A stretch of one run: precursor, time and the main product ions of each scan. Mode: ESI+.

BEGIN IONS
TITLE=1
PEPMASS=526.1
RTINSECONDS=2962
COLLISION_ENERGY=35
509.2 100
525.9 35
507.7 29
367.1 27
385.7 26
481.4 25
489.9 20
508.3 20
221.0 17
301.0 15
235.2 14
493.4 14
496.1 12
495.3 12
498.4 11
309.1 11
281.2 10
239.1 10
327.4 9
477.8 8
384.8 6
383.9 6
END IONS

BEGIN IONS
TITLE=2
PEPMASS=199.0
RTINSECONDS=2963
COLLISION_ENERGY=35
158.0 100
82.9 82
97.0 73
110.9 58
68.9 53
94.9 49
106.9 48
120.9 46
80.8 43
181.1 38
99.9 30
92.9 28
79.0 25
128.0 24
113.9 23
139.0 19
180.3 18
125.0 17
71.9 16
135.0 16
83.9 15
163.1 13
END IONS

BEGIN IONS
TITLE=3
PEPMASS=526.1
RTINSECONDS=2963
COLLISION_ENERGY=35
507.7 100
479.4 57
367.0 57
508.5 43
504.0 32
309.1 28
484.7 28
440.2 23
509.4 20
302.0 19
452.4 18
463.8 18
363.9 16
381.3 14
462.8 13
385.3 12
221.1 11
256.8 11
516.3 11
443.6 11
466.3 10
248.3 10
END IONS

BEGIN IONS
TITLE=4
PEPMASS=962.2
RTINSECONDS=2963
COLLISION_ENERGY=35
439.2 100
962.5 80
902.6 72
748.4 59
887.8 55
895.2 55
942.9 46
END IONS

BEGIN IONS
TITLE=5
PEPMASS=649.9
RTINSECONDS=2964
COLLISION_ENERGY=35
632.1 100
630.7 93
614.0 30
516.3 28
467.3 21
533.3 15
252.9 14
639.7 14
614.6 13
633.0 13
383.4 13
574.2 12
345.2 11
216.8 10
365.4 9
277.1 9
608.6 9
439.5 7
352.4 7
END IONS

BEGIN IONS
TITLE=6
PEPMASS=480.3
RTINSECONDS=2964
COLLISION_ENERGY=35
462.5 100
461.9 94
438.9 78
444.1 62
463.2 46
353.4 43
444.9 42
384.0 38
408.4 38
308.3 33
284.3 33
453.7 31
271.1 27
477.4 27
424.3 25
399.6 24
167.0 21
381.9 21
312.5 18
282.5 17
140.8 16
172.3 14
END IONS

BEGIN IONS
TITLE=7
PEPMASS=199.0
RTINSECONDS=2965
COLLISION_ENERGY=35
158.0 100
82.9 86
96.9 74
121.0 67
92.9 58
181.1 52
95.0 51
68.8 47
111.0 45
81.0 44
107.0 43
99.9 34
163.1 26
113.9 26
78.9 24
128.0 22
125.0 20
71.9 18
157.2 18
94.1 18
110.1 17
121.9 17
END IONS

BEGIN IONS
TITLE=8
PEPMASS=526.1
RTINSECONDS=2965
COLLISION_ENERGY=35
509.2 100
385.2 91
507.7 54
367.0 44
481.1 42
308.8 28
398.8 27
490.2 25
471.3 21
327.2 21
395.6 18
330.7 17
389.2 17
431.9 17
399.7 16
264.9 16
295.2 14
497.8 13
281.0 12
300.0 12
177.2 11
223.2 11
END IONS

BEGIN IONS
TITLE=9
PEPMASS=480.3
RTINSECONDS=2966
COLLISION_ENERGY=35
463.1 100
462.3 54
435.3 44
434.4 42
379.2 34
450.4 31
270.1 29
416.8 28
444.3 27
448.3 24
355.0 22
419.8 18
313.4 17
365.5 15
230.8 15
316.1 14
439.2 14
408.7 14
161.3 13
422.5 12
425.4 12
445.2 11
END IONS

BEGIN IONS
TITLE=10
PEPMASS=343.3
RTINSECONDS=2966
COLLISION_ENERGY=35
325.3 100
307.2 4
326.4 3
184.8 2
315.1 2
203.0 2
END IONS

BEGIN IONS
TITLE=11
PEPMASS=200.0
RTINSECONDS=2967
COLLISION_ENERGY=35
158.8 100
182.1 5
97.1 3
83.9 3
157.8 3
176.9 2
97.9 2
82.9 2
94.9 2
END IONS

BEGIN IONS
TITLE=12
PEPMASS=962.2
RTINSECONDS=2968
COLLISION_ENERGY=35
962.3 100
895.6 68
773.4 39
917.8 39
933.7 15
END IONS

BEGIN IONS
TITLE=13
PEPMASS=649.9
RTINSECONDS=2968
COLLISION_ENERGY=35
588.6 100
626.8 97
649.6 83
502.2 73
623.6 68
631.5 60
619.2 56
565.2 54
415.2 53
608.9 43
603.2 37
353.5 35
630.1 19
492.3 17
419.0 14
END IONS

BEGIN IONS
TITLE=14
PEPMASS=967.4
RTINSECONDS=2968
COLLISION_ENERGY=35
783.2 100
930.9 98
950.6 90
937.5 88
828.7 56
923.5 54
END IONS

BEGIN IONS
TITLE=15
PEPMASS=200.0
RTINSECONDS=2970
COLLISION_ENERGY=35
158.9 100
182.0 6
158.3 5
108.1 3
94.0 3
122.0 3
83.9 2
80.9 2
97.0 2
END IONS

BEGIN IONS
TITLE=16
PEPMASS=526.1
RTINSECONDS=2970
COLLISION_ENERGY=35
509.1 100
508.1 29
367.2 23
326.6 21
398.9 19
328.1 18
505.1 17
385.0 14
277.6 13
316.2 12
481.3 12
301.3 11
506.5 11
495.0 11
505.8 10
221.0 9
467.6 9
438.2 9
402.9 9
437.5 8
349.0 7
429.9 7
END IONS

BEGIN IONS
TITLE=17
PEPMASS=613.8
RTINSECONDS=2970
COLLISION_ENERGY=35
595.2 100
415.1 61
307.4 60
440.1 58
567.8 48
356.1 45
569.1 42
309.2 36
587.0 36
613.5 30
295.9 27
526.0 26
416.5 23
349.5 23
305.4 22
550.1 22
397.3 21
235.1 21
596.7 21
553.5 19
455.2 19
484.2 18
END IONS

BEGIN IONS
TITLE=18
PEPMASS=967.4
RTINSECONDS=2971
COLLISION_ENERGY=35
951.8 100
863.6 74
967.7 74
930.9 53
887.2 53
950.2 48
881.0 38
END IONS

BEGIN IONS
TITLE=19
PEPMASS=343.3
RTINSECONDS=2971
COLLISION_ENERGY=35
325.3 100
307.2 6
301.9 4
297.1 3
END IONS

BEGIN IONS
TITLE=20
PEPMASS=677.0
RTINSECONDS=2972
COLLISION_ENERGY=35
631.4 100
648.9 65
629.7 63
649.9 54
508.3 54
656.5 51
661.8 48
613.1 38
632.6 36
581.2 26
END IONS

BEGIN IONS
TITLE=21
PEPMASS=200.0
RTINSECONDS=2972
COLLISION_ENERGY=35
158.9 100
182.0 7
98.0 4
181.4 3
80.9 3
83.9 2
END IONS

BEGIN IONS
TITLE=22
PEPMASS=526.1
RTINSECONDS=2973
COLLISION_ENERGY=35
508.2 100
509.1 51
367.0 29
323.3 26
394.4 24
390.2 23
327.1 22
485.0 19
493.1 19
489.9 17
445.6 16
328.0 15
509.8 15
465.6 13
308.9 13
368.0 12
221.1 12
288.2 11
235.2 11
176.7 10
516.9 10
481.0 9
END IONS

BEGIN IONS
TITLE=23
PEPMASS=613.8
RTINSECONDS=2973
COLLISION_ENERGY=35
596.1 100
307.4 58
309.1 46
349.3 44
499.1 39
575.0 35
577.9 35
599.1 35
582.4 34
567.6 33
306.2 32
397.2 32
447.1 31
510.9 31
384.1 29
230.2 28
613.5 28
473.4 26
611.0 26
355.1 24
305.3 23
594.4 23
END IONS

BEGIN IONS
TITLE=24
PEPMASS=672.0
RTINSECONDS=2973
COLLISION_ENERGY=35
600.9 100
409.4 89
625.8 85
645.5 63
580.8 62
654.8 58
631.1 56
579.4 51
254.8 50
644.3 50
636.5 48
397.4 44
473.4 43
415.5 41
513.1 39
573.8 28
371.1 27
457.6 27
627.6 27
629.6 27
449.1 26
380.2 23
END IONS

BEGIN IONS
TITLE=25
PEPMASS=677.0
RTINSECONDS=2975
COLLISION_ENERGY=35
635.3 100
658.3 64
270.8 42
395.5 38
260.0 28
545.3 27
490.9 26
596.1 23
453.0 22
604.1 20
631.1 19
405.1 18
336.7 17
514.1 16
677.3 13
644.9 13
550.6 13
END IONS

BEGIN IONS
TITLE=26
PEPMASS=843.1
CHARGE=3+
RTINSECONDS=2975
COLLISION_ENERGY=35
823.5 100
751.7 61
571.5 47
1009.2 43
529.4 38
806.7 38
675.9 34
792.5 31
843.3 28
704.6 27
824.7 20
END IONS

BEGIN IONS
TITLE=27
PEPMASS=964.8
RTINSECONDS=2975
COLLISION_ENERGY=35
940.9 100
920.7 61
353.4 60
947.9 42
794.6 39
595.5 20
864.9 11
END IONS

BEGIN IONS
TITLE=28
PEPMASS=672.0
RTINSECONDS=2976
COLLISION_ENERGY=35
653.9 100
626.1 77
531.2 68
397.0 65
627.1 63
628.0 52
218.8 51
613.2 50
567.4 47
496.5 43
654.7 43
653.2 39
343.0 36
473.8 35
371.5 33
380.5 33
294.2 32
649.8 26
543.2 23
349.2 22
455.1 22
635.6 21
END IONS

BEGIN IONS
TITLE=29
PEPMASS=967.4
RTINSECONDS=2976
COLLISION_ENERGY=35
950.1 100
967.7 54
930.6 22
925.6 21
941.6 19
711.3 18
723.1 17
END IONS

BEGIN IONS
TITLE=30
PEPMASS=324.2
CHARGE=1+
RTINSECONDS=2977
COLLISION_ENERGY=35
268.1 100
212.1 4
END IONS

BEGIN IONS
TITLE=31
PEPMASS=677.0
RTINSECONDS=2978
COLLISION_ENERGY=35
658.2 100
658.9 97
647.5 85
669.0 82
349.7 59
422.4 47
534.6 40
447.2 37
288.9 36
641.3 29
199.8 25
638.8 21
580.6 20
279.1 17
614.1 15
648.8 14
656.9 14
640.6 12
END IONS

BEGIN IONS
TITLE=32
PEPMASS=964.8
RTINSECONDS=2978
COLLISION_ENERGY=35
964.9 100
934.4 19
873.4 8
END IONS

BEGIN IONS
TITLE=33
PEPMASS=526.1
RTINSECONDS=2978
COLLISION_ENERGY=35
508.2 100
509.1 88
322.9 47
309.0 25
428.9 23
210.0 23
327.2 23
469.1 22
223.0 21
385.3 20
483.1 18
221.1 17
468.2 16
242.6 13
271.2 12
407.2 12
293.3 12
263.1 11
384.7 10
367.0 10
370.9 10
525.7 10
END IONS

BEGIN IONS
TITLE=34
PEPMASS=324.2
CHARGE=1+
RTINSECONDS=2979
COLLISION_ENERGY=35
268.1 100
212.1 3
END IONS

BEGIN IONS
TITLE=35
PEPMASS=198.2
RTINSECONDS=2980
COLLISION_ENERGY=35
82.9 100
96.9 96
121.0 54
107.0 52
68.8 48
80.9 42
94.9 39
92.8 39
111.0 38
99.9 35
113.9 31
128.0 30
85.9 24
78.8 22
66.9 21
71.9 21
180.2 20
108.9 13
125.0 12
70.9 10
142.1 10
135.1 10
END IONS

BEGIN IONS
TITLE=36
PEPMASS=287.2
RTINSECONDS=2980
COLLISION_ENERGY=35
269.1 100
246.0 39
149.0 17
225.1 14
231.0 13
241.2 12
251.1 12
255.1 11
245.2 11
162.9 10
199.2 9
257.3 9
223.1 9
215.2 8
264.2 8
258.9 8
213.1 7
242.0 7
160.9 7
227.1 7
191.1 7
136.9 7
END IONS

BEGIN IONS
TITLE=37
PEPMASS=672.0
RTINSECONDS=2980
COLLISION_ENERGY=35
654.6 100
411.3 36
427.2 27
591.5 23
635.7 19
655.5 19
626.8 18
513.3 16
630.8 15
266.8 13
522.5 12
608.3 12
309.3 11
614.4 10
455.1 10
451.8 10
581.6 8
634.9 8
415.4 8
629.1 8
609.3 7
303.3 6
END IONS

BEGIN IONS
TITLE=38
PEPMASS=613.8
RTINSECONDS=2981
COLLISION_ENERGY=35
307.4 100
455.1 82
595.5 55
567.1 47
596.4 47
305.3 44
415.6 27
306.4 26
356.0 26
569.2 20
473.0 17
426.1 16
267.1 16
309.3 15
571.8 13
427.1 13
219.3 12
241.2 11
285.1 10
341.2 9
567.8 7
576.9 7
END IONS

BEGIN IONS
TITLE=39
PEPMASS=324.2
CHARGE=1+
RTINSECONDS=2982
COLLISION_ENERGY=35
268.1 100
212.1 3
END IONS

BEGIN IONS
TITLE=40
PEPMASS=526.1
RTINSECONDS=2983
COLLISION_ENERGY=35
509.2 100
327.2 36
367.1 36
385.2 28
479.8 25
308.7 20
221.1 16
311.1 16
323.2 15
498.3 15
385.9 14
507.9 14
351.2 10
481.2 10
190.3 10
398.6 10
448.1 9
309.4 9
446.8 7
227.6 6
341.2 6
484.6 6
END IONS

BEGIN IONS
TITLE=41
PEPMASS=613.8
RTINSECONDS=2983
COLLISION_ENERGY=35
307.4 100
595.5 87
567.8 58
554.4 46
496.8 36
455.2 29
305.4 27
415.2 26
525.2 20
355.2 18
473.5 15
517.2 12
558.7 11
265.3 10
379.3 10
349.3 9
257.7 9
450.2 9
331.2 8
578.1 7
350.8 6
596.3 6
END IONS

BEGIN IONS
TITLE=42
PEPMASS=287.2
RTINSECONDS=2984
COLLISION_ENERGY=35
269.1 100
246.0 55
199.1 22
259.3 21
231.3 11
177.0 11
245.1 11
224.9 10
251.3 10
243.1 9
159.1 8
108.8 7
149.1 7
247.2 7
227.1 7
229.2 7
174.9 5
223.1 5
124.8 5
273.9 5
178.9 4
204.9 4
END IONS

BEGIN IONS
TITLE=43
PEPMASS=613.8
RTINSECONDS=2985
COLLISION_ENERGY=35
596.5 100
307.2 81
613.4 55
305.5 53
455.3 49
595.7 49
585.7 41
577.6 41
510.4 40
415.2 35
327.1 34
551.7 33
567.5 30
515.2 30
385.0 30
481.1 29
457.1 28
604.5 27
554.3 26
611.8 25
576.2 25
314.3 24
END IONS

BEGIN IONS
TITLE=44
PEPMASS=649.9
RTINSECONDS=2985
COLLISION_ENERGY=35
640.5 100
568.6 99
614.4 88
595.7 80
538.9 80
605.0 73
650.2 57
537.4 53
435.4 50
631.6 46
594.8 45
601.2 43
552.0 41
591.6 39
603.3 39
383.6 36
635.8 36
485.5 34
307.0 31
633.1 29
635.0 26
482.0 25
END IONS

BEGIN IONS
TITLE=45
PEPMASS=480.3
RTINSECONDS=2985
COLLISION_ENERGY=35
462.7 100
465.8 64
286.9 48
452.7 37
435.2 30
439.0 28
349.3 23
330.3 20
433.9 19
169.1 15
421.2 14
437.3 13
276.9 13
365.0 11
438.2 11
274.6 10
352.2 9
415.3 9
449.3 9
371.1 8
396.8 7
460.2 7
END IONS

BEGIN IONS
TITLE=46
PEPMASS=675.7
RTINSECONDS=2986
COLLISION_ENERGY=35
675.7 100
658.4 67
336.5 59
657.3 46
637.7 26
587.5 26
640.2 25
630.1 25
591.7 23
460.5 20
590.4 18
543.0 16
337.4 16
647.0 16
595.6 14
652.6 10
524.9 9
363.5 9
END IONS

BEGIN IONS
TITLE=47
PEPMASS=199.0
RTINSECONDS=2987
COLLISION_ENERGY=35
157.9 100
82.9 59
96.9 54
181.1 52
107.0 45
111.0 45
80.9 38
121.0 37
68.8 37
95.0 27
92.9 25
99.9 21
128.0 20
79.0 18
157.3 17
180.4 17
113.9 16
71.9 16
82.1 16
125.0 15
83.9 15
85.9 15
END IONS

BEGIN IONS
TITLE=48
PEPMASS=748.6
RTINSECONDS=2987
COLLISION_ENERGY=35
739.2 100
712.3 93
731.2 77
729.3 72
705.2 60
631.3 56
521.8 41
673.9 38
605.3 24
351.2 21
663.2 17
616.2 14
667.3 12
END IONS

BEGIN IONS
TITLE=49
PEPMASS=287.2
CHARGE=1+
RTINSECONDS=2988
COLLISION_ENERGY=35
269.1 100
245.9 65
149.0 17
177.1 15
259.0 15
215.1 13
199.0 13
225.0 13
244.6 10
174.9 8
241.0 8
230.9 7
122.9 7
174.0 7
229.0 7
204.7 6
231.6 6
227.2 6
182.9 6
243.7 6
160.9 5
217.1 5
END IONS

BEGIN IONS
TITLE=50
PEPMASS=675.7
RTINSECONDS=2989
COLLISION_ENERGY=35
561.5 100
648.0 67
675.5 67
634.9 55
652.9 49
658.6 47
586.8 35
618.2 32
633.9 32
381.3 30
220.3 27
655.2 26
612.1 25
640.6 24
462.0 22
349.2 21
498.9 19
553.1 19
630.5 15
329.0 13
629.7 11
602.4 9
END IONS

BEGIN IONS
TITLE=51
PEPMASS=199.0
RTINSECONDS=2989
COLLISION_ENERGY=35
157.9 100
97.0 98
82.9 84
181.1 84
80.9 75
111.0 56
121.0 54
92.8 50
107.0 48
68.9 46
94.8 45
114.0 34
99.9 28
78.9 27
125.1 23
85.9 23
171.1 22
134.9 22
72.0 21
128.0 21
162.9 20
110.3 20
END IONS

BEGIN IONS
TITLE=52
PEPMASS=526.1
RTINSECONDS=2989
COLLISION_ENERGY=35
508.0 100
509.2 82
367.0 40
323.3 25
327.0 23
463.6 21
425.5 20
273.5 18
481.2 16
283.4 14
484.2 12
416.2 12
237.1 12
490.1 11
482.9 11
468.0 10
485.0 10
201.0 10
311.4 9
502.6 9
243.0 8
257.2 8
END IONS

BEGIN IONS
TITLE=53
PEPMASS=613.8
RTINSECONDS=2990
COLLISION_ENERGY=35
307.4 100
568.0 38
595.3 34
306.4 32
305.4 31
349.4 29
596.2 29
532.0 18
415.4 17
383.2 17
311.0 16
308.5 15
355.6 15
473.1 15
533.3 14
573.2 14
243.0 12
397.1 12
455.2 11
613.7 10
321.2 10
320.1 10
END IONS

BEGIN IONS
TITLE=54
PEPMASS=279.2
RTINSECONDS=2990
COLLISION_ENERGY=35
204.8 100
166.9 72
148.9 69
261.1 53
221.1 14
237.0 10
233.1 10
222.9 10
243.2 7
193.0 7
191.1 6
201.2 6
235.1 5
241.1 4
259.0 4
263.0 4
121.0 3
165.2 3
238.1 3
163.0 3
154.8 3
168.8 3
END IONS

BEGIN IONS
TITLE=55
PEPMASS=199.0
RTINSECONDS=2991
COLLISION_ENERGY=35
82.9 100
157.9 98
96.9 87
110.8 81
181.1 78
68.8 65
80.9 55
106.9 53
121.0 43
92.9 43
94.9 41
127.9 40
113.9 40
163.1 31
100.0 29
95.9 21
85.9 21
78.9 19
157.3 19
71.9 19
124.9 18
115.0 16
END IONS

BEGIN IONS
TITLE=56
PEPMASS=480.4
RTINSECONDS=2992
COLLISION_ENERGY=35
462.1 100
435.3 42
463.1 41
419.3 36
333.9 28
406.8 24
144.9 18
452.5 18
417.4 16
464.1 16
449.4 14
407.6 14
437.3 13
283.5 13
399.0 11
444.0 10
440.1 9
439.2 9
314.4 9
392.3 8
445.6 8
336.5 7
END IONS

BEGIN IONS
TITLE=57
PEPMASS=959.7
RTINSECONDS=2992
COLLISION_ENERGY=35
932.9 100
923.1 87
921.7 54
895.0 33
959.7 33
END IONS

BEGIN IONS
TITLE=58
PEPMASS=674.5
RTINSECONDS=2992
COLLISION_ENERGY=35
656.1 100
385.9 46
674.7 46
353.1 44
538.0 40
227.9 25
637.9 23
578.0 23
632.8 21
654.7 19
527.6 17
586.2 16
605.2 15
309.3 15
627.1 15
618.9 14
285.3 12
638.8 12
647.2 12
201.5 11
525.3 10
392.6 8
END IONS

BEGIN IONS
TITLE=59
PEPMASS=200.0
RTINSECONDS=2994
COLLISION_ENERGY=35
158.8 100
107.9 4
111.8 4
182.0 4
82.9 3
68.9 3
121.9 3
96.0 2
END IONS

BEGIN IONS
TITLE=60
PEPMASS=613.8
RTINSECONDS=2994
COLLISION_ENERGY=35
305.4 100
596.3 84
595.5 72
569.1 72
560.3 46
526.8 43
309.4 40
306.2 38
589.0 38
553.8 37
567.7 36
455.2 33
371.2 33
323.3 32
461.1 32
415.6 30
392.3 25
532.0 24
235.0 23
569.8 22
333.7 19
391.4 19
END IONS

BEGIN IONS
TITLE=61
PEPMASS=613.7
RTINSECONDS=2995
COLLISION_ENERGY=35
595.4 100
594.5 68
455.3 58
591.3 53
514.5 49
309.2 48
393.2 47
306.4 47
596.5 46
349.1 43
577.1 34
353.1 34
198.9 31
372.3 30
539.4 30
581.0 23
415.1 21
567.8 20
221.1 19
373.4 18
371.0 18
509.4 15
END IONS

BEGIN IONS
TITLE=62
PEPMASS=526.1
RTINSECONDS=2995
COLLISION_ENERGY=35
508.3 100
509.3 68
327.2 62
367.0 60
480.1 49
507.3 29
516.6 28
385.3 26
220.9 26
404.2 25
325.2 22
468.7 21
525.9 17
395.4 17
222.0 16
481.0 16
265.1 14
177.1 13
438.1 11
497.7 10
339.3 10
464.5 10
END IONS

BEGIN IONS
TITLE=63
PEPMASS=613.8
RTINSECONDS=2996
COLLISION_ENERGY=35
307.4 100
306.4 81
594.8 72
517.1 67
592.6 64
596.1 63
455.2 58
308.6 58
305.3 42
509.7 33
195.2 28
596.7 26
220.6 25
415.2 19
349.2 19
445.3 18
598.8 18
256.5 18
569.3 17
478.5 16
570.9 16
583.1 15
END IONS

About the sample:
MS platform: LTQ-FT (Thermo Fisher Scientific)
Sample: a blank or control run
Study: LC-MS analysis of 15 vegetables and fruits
